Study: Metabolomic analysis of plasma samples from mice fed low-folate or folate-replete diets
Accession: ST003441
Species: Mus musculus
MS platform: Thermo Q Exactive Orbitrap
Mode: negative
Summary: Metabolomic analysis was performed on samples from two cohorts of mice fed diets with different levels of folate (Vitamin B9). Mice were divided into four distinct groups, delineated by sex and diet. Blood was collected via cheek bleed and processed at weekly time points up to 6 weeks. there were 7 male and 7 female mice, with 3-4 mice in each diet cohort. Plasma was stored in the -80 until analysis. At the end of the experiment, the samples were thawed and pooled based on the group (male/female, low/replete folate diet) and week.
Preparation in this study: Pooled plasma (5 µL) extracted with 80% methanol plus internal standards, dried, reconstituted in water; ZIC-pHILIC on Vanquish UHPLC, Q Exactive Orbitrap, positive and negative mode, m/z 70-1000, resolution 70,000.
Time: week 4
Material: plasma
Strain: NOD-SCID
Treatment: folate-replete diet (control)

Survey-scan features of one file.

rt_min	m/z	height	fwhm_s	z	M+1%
6.95	113.061	3.4e4	42	-	-
6.95	443.028	3.4e4	8	-	-
6.97	216.099	2.6e5	15	1	11
6.97	172.008	2.6e5	12	-	-
6.97	102.056	9.4e4	17	-	-
6.97	169.087	4.8e4	172	-	-
6.97	257.115	4.7e4	22	-	-
6.97	305.037	4.4e4	11	-	-
6.97	218.829	4.4e4	59	-	-
6.97	256.094	3.6e4	15	-	-
6.99	230.104	2.2e5	18	-	-
6.99	298.761	8.5e4	78	-	-
6.99	331.996	5.5e4	11	-	-
6.99	320.048	5.2e4	12	-	-
6.99	340.962	4.7e4	7	-	-
6.99	244.060	4.6e4	15	-	-
6.99	110.025	3.8e4	60	-	-
6.99	342.960	3.6e4	11	-	-
7.01	155.047	1.6e5	15	-	-
7.01	361.008	3.5e4	17	-	-
7.04	221.067	4.3e4	27	-	-
7.06	116.935	3.0e5	89	-	-
7.06	868.983	2.0e5	28	-	-
7.06	161.010	1.1e5	15	-	-
7.06	320.896	4.4e4	31	-	-
7.08	173.958	1.9e5	48	-	-
7.10	868.549	2.4e5	27	-	-
7.10	128.072	1.6e5	14	-	-
7.10	189.077	7.5e4	32	-	-
7.10	147.067	3.5e4	11	-	-
7.10	228.932	3.3e4	50	-	-
7.12	206.047	1.5e5	61	-	-
7.12	869.126	1.5e5	26	-	-
7.12	155.947	8.7e4	39	-	-
7.12	869.412	7.0e4	31	-	-
7.12	281.113	6.9e4	20	-	-
7.12	760.108	6.3e4	12	-	-
7.12	254.104	5.9e4	25	-	-
7.12	215.068	5.2e4	14	-	-
7.14	198.865	2.1e5	162	-	-
